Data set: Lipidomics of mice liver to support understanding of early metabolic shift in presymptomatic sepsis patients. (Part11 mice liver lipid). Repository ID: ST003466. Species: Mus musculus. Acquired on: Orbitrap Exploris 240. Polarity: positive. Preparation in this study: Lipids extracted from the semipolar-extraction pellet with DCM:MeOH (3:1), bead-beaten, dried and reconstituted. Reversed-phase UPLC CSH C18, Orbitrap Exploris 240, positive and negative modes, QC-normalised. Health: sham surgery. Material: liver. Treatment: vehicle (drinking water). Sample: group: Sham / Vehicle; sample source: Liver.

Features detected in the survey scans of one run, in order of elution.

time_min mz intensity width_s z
7.83 599.504 7.7e5 8 -
7.83 824.472 7.4e5 11 -
7.83 986.220 6.9e5 14 -
7.83 1151.284 5.8e5 5 2
7.83 817.190 5.8e5 4 -
7.83 914.192 5.5e5 8 -
7.83 760.531 5.0e5 5 -
7.83 742.573 4.3e5 8 -
7.83 1184.805 4.1e5 7 -
7.83 1174.324 4.0e5 4 -
7.83 412.271 3.3e5 5 -
7.84 854.229 4.0e6 8 1
7.84 912.198 7.6e5 7 -
7.84 837.201 6.7e5 10 -
7.84 836.201 6.4e5 7 -
7.84 818.192 6.3e5 4 -
7.84 595.157 5.5e5 7 -
7.85 813.609 1.4e6 8 1
7.85 908.295 1.1e6 8 -
7.85 910.291 1.1e6 8 -
7.85 759.999 7.8e5 7 -
7.85 838.197 6.7e5 7 -
7.85 895.274 6.3e5 8 -
7.85 857.226 5.2e5 7 -
7.85 628.193 4.5e5 14 -
7.85 747.575 4.4e5 6 -
7.85 872.553 3.4e5 5 -
7.86 720.553 3.8e6 8 1
7.86 778.473 1.5e6 8 1
7.86 804.262 4.5e5 5 -
7.86 1176.822 4.3e5 5 -
7.86 825.480 4.2e5 5 -
7.87 880.262 1.7e6 8 1
7.88 794.569 9.8e5 7 -
7.88 746.570 7.7e5 10 -
7.88 860.614 4.3e5 5 -
7.89 717.525 6.1e5 6 -
7.90 846.457 5.0e5 10 -
7.93 761.202 1.3e6 8 -
7.93 847.604 8.0e5 7 -
7.93 804.487 4.1e5 3 -
7.97 792.591 2.1e6 12 -
7.97 760.201 2.0e6 16 -
7.97 248.059 1.0e6 12 -
7.98 818.212 2.6e6 7 1
7.98 975.281 1.8e6 6 -
7.98 1165.136 1.6e6 3 1
7.98 1164.138 1.2e6 7 -
7.99 938.287 3.1e6 10 -
7.99 939.287 3.0e6 8 1
7.99 231.071 2.6e6 9 -
7.99 965.297 2.5e6 10 -
7.99 203.081 2.4e6 11 -
7.99 231.442 8.8e5 7 -
7.99 415.036 8.8e5 5 -
8.00 878.283 4.1e6 8 1
8.00 371.101 3.7e6 8 -
8.00 429.089 3.7e6 6 1
8.00 926.425 3.4e6 9 -
8.00 925.427 3.4e6 9 -
8.00 308.026 2.5e6 9 -
8.00 950.285 2.5e6 9 -
8.00 925.080 2.3e6 6 1
8.00 909.247 2.1e6 5 -
8.00 231.571 1.8e6 8 -
8.00 231.321 1.8e6 10 -
8.00 269.978 1.2e6 8 -
8.00 231.820 1.1e6 9 -
8.01 225.043 2.5e6 8 -
8.01 835.223 2.5e6 12 -
8.01 654.125 2.4e6 7 -
8.01 227.022 1.7e6 5 -
8.01 361.025 1.4e6 7 -
8.01 1222.198 1.3e6 8 -
8.01 231.064 1.2e6 11 -
8.01 977.282 1.1e6 6 -
8.01 846.599 1.1e6 16 -
8.01 266.999 9.3e5 9 -
8.02 925.114 4.3e6 8 1
8.02 285.010 3.6e6 8 -
8.02 445.120 2.3e6 8 -
8.02 971.313 1.8e6 10 -
8.02 227.450 1.5e6 8 -
8.02 1220.199 1.3e6 8 -
8.02 281.051 1.2e6 10 -
8.02 950.198 1.2e6 11 -
8.03 203.086 4.5e6 10 -
8.03 789.523 2.9e6 11 -
8.03 834.223 2.7e6 10 -
8.03 360.028 2.2e6 6 -
8.03 839.627 2.0e6 8 -
8.03 519.138 1.6e6 6 -
8.03 372.102 1.0e6 8 -
8.03 341.018 9.7e5 10 -
8.03 324.987 8.7e5 5 -
8.04 833.224 3.0e6 8 -
8.04 655.122 2.7e6 7 1
8.04 906.314 1.7e6 10 1
8.04 907.611 1.6e6 8 -
8.04 926.458 1.4e6 4 -
8.04 892.291 1.0e6 10 -
8.06 653.125 4.4e6 8 -
8.06 356.070 2.0e6 8 -
8.06 357.067 1.5e6 9 -
8.06 446.121 1.3e6 5 -
8.06 872.470 9.3e5 6 -
8.06 810.501 9.0e5 6 -
8.06 741.193 8.0e5 3 -
8.07 927.424 1.7e6 9 -
8.08 804.488 1.6e6 10 -
8.08 761.201 1.3e6 5 -
8.08 850.489 1.1e6 9 -
8.08 840.628 9.8e5 5 -
8.08 837.214 8.8e5 7 -
8.09 836.222 1.4e6 10 -
8.09 911.218 1.1e6 5 -
8.09 742.528 5.7e5 7 -
8.10 906.606 2.2e6 7 -
8.10 910.219 1.1e6 5 -
8.10 889.578 1.0e6 3 -
8.10 781.556 7.0e5 10 -
8.11 897.276 3.5e6 10 -
8.11 995.602 2.3e6 9 -
8.11 913.291 1.8e6 8 -
8.11 878.156 7.1e5 7 -
8.11 628.194 6.8e5 14 -
8.11 868.242 6.0e5 6 -
8.11 860.235 5.4e5 5 -
8.12 860.184 3.3e6 8 1
8.12 752.608 2.9e6 8 -
8.12 775.594 1.8e6 9 -
8.12 830.566 1.8e6 14 -
8.12 747.152 1.4e6 7 1
8.12 997.604 9.9e5 9 -
8.13 818.607 2.2e6 8 -
8.13 867.247 6.3e5 9 -
8.13 727.143 5.8e5 4 -
8.14 1482.054 1.3e6 5 1
8.14 754.572 4.8e5 3 -
8.14 554.176 3.7e5 4 -
8.15 857.229 4.0e6 7 1
8.15 912.292 3.8e6 9 -
8.15 876.157 2.6e6 9 1
8.15 745.152 2.4e6 7 1
8.15 898.275 1.9e6 9 -
8.15 756.622 1.2e6 6 -
8.15 1432.039 8.2e5 7 -
8.16 822.540 3.6e6 10 -
8.16 748.576 2.7e6 9 1
8.16 879.244 1.9e6 8 -
8.16 878.242 1.8e6 8 -
8.16 819.609 1.2e6 8 -
8.16 739.508 1.0e6 10 -
8.16 822.596 9.0e5 6 1
8.16 826.597 8.9e5 7 1
8.16 866.246 7.1e5 8 -
8.16 730.540 6.2e5 8 -
8.16 846.541 5.4e5 9 -
8.16 761.580 4.0e5 8 -
8.16 414.304 3.7e5 6 -
8.16 745.260 3.3e5 8 -
8.17 754.474 5.0e5 7 -
8.19 824.547 8.3e5 7 1
8.19 857.673 5.3e5 8 -
8.19 803.556 5.3e5 6 -
8.19 760.486 3.4e5 6 -
8.20 792.552 2.2e6 10 1
8.20 807.068 6.5e5 7 -
8.20 413.802 6.5e5 8 -
8.20 1433.042 6.3e5 5 -
8.20 892.543 4.9e5 5 -
8.20 875.559 4.2e5 6 -
8.20 1195.165 4.0e5 7 -
8.20 791.541 3.8e5 6 -
8.20 969.549 3.5e5 7 -
8.20 222.113 3.2e5 7 -
8.21 738.505 2.3e6 10 -
8.21 1164.139 2.1e6 8 1
8.21 788.596 1.4e6 8 1
8.21 1220.198 9.6e5 8 1
8.21 800.474 4.7e5 7 -
8.21 716.439 4.7e5 4 -
8.21 482.405 3.1e5 4 -
8.22 868.539 9.5e5 12 1
8.22 831.569 8.2e5 10 -
8.22 1192.166 4.3e5 8 1
8.22 891.545 4.3e5 5 -
8.22 936.525 4.0e5 6 -
8.22 389.397 3.7e5 18 -
8.23 748.528 4.6e6 8 1
8.23 823.545 2.0e6 8 -
8.23 874.556 9.4e5 8 -
8.23 1194.164 4.9e5 8 -
8.24 770.571 4.9e5 9 -
8.24 864.527 4.6e5 7 -
8.24 968.541 4.5e5 8 -
8.24 770.508 3.2e5 6 -
8.25 741.195 4.0e6 9 1
8.25 940.544 7.7e5 7 1
8.25 986.220 7.2e5 15 1
8.25 985.236 3.8e5 10 -
8.25 1161.235 3.7e5 11 -
8.26 818.278 1.8e6 10 1
8.26 1104.171 1.5e6 8 1
8.26 797.162 8.3e5 9 1
8.26 984.236 3.3e5 11 -
8.26 670.155 3.0e5 4 -
8.27 783.186 5.3e5 6 -
8.27 833.294 4.6e5 8 -
8.28 1132.200 3.9e5 7 1
8.28 802.245 3.7e5 7 -
8.28 1160.233 3.2e5 8 -
8.29 781.187 7.2e5 8 -
8.29 782.188 6.1e5 9 -
8.29 860.615 5.6e5 15 1
8.29 1162.235 4.1e5 10 1
8.30 910.218 4.1e6 9 1
8.30 524.504 7.9e5 9 1
8.30 832.295 5.4e5 8 -
8.30 834.296 3.1e5 8 -
8.32 546.486 6.5e5 8 -
8.32 966.282 5.8e5 5 1
8.32 940.228 5.5e5 10 -
8.32 728.267 5.1e5 9 1
8.33 506.493 6.3e5 7 1
8.33 1021.621 4.3e5 10 1
8.35 969.262 4.3e5 9 1
8.35 814.559 3.1e5 9 -
8.36 941.229 5.5e5 11 1
8.39 864.229 5.8e5 14 1
8.40 778.538 2.4e6 9 1
8.40 836.197 9.6e5 12 1
8.40 836.606 6.8e5 11 1
8.40 371.240 6.3e5 17 -
8.40 967.326 4.5e5 3 -
8.40 815.628 4.2e5 10 1
8.41 818.566 1.3e6 7 1
8.41 792.592 7.3e5 13 1
8.41 848.473 5.1e5 11 1
8.41 661.481 3.3e5 7 1
8.43 764.520 2.6e6 11 1
8.43 794.565 9.2e5 9 1
8.43 848.557 6.6e5 7 1
8.43 786.503 6.3e5 10 1
8.43 780.489 3.9e5 11 1
8.43 426.809 3.7e5 10 -
8.43 656.526 3.4e5 9 -
8.43 677.455 3.4e5 8 1
8.43 856.584 3.0e5 9 1
8.44 638.270 4.6e6 8 1
8.44 832.583 3.1e6 8 1
8.44 792.553 1.3e6 9 1
8.45 826.490 5.9e5 11 1
8.45 1484.069 4.1e5 7 1
8.46 703.213 3.0e5 6 -
8.47 774.544 1.0e6 11 1
8.48 702.213 3.6e5 5 -
8.49 967.316 4.0e5 9 -
8.51 1044.204 5.5e5 9 1
8.54 822.600 1.4e6 13 1
8.55 596.169 2.1e6 9 1
8.63 768.590 3.5e6 11 1
8.63 982.185 3.5e6 9 -
8.63 984.184 3.0e6 9 1
8.65 1010.216 2.0e6 9 1
8.65 975.083 6.5e5 10 1
8.66 766.538 4.2e6 15 1
8.66 983.185 3.3e6 9 -
8.66 986.177 8.8e5 8 1
8.66 288.922 3.1e5 31 -
8.67 910.218 1.5e6 11 -
8.67 911.218 1.4e6 11 1
8.67 875.182 1.2e6 8 1
8.67 996.200 1.2e6 10 1
8.67 1075.288 9.4e5 9 1
8.67 938.248 6.8e5 11 1
8.67 754.539 4.0e5 11 -
8.67 788.520 3.7e5 15 -
8.68 1074.287 8.5e5 9 -
8.69 728.266 6.3e5 13 -
8.69 729.267 4.8e5 15 1
8.71 971.604 4.6e5 9 1
8.71 1078.285 3.2e5 9 -
8.73 852.234 7.5e5 8 1
8.73 282.905 3.3e5 35 -
8.73 834.219 3.3e5 11 1
8.74 880.261 6.4e5 10 1
8.76 794.566 4.4e5 11 -
8.79 761.201 5.3e5 10 1
8.80 760.200 5.9e5 10 -
8.80 1148.305 4.2e5 11 -
8.82 794.606 4.2e6 13 1
8.82 1150.304 5.1e5 11 1
8.85 1149.306 4.8e5 11 -
8.88 1137.196 4.3e5 11 1
8.89 632.525 7.7e5 9 1
8.90 1160.233 2.5e6 11 1
8.90 1146.216 8.0e5 10 1
8.90 637.480 6.1e5 9 1
8.90 653.454 5.7e5 9 1
8.90 660.556 3.5e5 8 1
8.90 706.540 3.1e5 12 1
8.91 1132.201 2.1e6 10 1
8.93 656.526 4.0e5 9 1
8.93 1127.099 3.9e5 10 1
8.94 746.509 6.4e5 9 1
8.94 677.455 4.0e5 7 1
8.95 1131.185 3.1e5 9 -
8.96 832.582 9.1e5 9 1
8.96 661.481 3.3e5 9 -
8.97 834.518 8.4e5 4 1
8.97 745.594 7.6e5 9 -
8.97 997.620 7.1e5 9 1
8.97 854.074 5.8e5 7 2
8.97 820.623 4.1e5 9 1
8.97 1111.168 3.3e5 10 -
8.98 436.778 5.5e5 12 -
8.98 846.593 3.3e5 8 -
8.99 731.606 3.4e6 8 1
8.99 990.563 6.6e5 8 1
8.99 925.575 5.0e5 10 -
9.00 744.590 1.6e6 10 -
9.00 802.163 8.2e5 8 -
9.00 1018.556 5.4e5 10 1
9.00 853.573 5.3e5 6 1
9.00 437.279 5.1e5 5 -
9.00 208.653 4.1e5 9 -
9.00 993.570 4.0e5 6 -
9.00 907.689 3.6e5 8 1
9.00 1086.250 3.5e5 15 -
9.00 999.620 3.3e5 10 -
9.01 928.248 4.4e6 9 1
9.01 956.280 2.2e6 10 1
9.01 918.555 1.2e6 10 1
9.01 971.297 5.3e5 10 1
9.01 954.154 4.2e5 9 -
9.01 718.247 3.5e5 5 -
9.02 872.557 4.1e6 8 1
9.02 798.601 3.1e6 16 1
9.02 714.250 2.4e6 8 1
9.02 886.341 1.4e6 8 1
9.02 968.295 1.1e6 10 1
9.02 924.571 9.4e5 8 -
9.02 908.238 6.4e5 9 -
9.02 932.201 5.5e5 9 -
9.02 947.180 5.4e5 10 1
9.02 914.540 4.9e5 8 1
9.02 845.590 3.8e5 7 2
9.02 892.653 3.7e5 10 1
9.02 954.549 3.1e5 12 1
9.03 982.311 1.7e6 9 1
9.03 986.540 6.0e5 10 1
9.03 803.162 5.8e5 10 1
9.03 933.203 5.7e5 6 1
9.03 931.198 4.8e5 8 -
9.03 807.068 3.2e5 9 -
9.05 955.282 2.7e6 9 -
9.05 750.543 2.6e6 14 -
9.05 954.280 2.6e6 10 -
9.05 910.221 1.5e6 10 1
9.05 801.161 1.0e6 8 -
9.05 909.229 9.2e5 9 -
9.05 857.083 6.2e5 8 -
9.05 1075.296 6.1e5 8 1
9.05 941.558 5.2e5 8 1
9.05 955.154 3.8e5 11 1
9.06 792.553 1.0e6 9 1
9.06 1073.234 9.1e5 15 -
9.06 807.571 5.3e5 12 -
9.07 202.078 2.6e6 12 1
9.07 203.086 4.8e5 10 -
9.07 1074.295 4.3e5 10 -
9.07 1087.251 3.9e5 13 -
9.07 730.538 3.6e5 10 -
9.07 796.581 3.2e5 10 -
9.09 756.551 4.7e6 10 1
9.09 768.554 3.8e6 11 1
9.09 751.547 1.4e6 14 -
9.09 1072.234 1.0e6 14 -
9.09 772.525 9.8e5 10 1
9.09 1074.228 9.0e5 14 1
9.09 818.523 4.4e5 10 -
9.09 776.520 3.3e5 10 -
9.10 1100.267 1.0e6 12 1
9.10 882.599 3.8e5 10 1
9.10 947.604 3.5e5 9 1
9.10 1088.249 3.2e5 16 -
9.11 790.535 3.4e5 11 -
9.12 824.540 3.7e5 9 -
9.12 752.551 3.4e5 14 -
9.18 490.425 4.4e5 9 1
9.18 518.457 3.2e5 9 1
9.19 546.488 3.1e5 7 1
9.20 951.249 3.8e5 9 1
9.22 594.244 2.2e6 9 1
9.22 922.217 5.5e5 8 1
9.23 950.248 4.9e5 7 -
9.24 770.606 5.5e5 15 1
9.29 820.205 5.5e5 9 1
9.29 1194.818 3.6e5 7 -
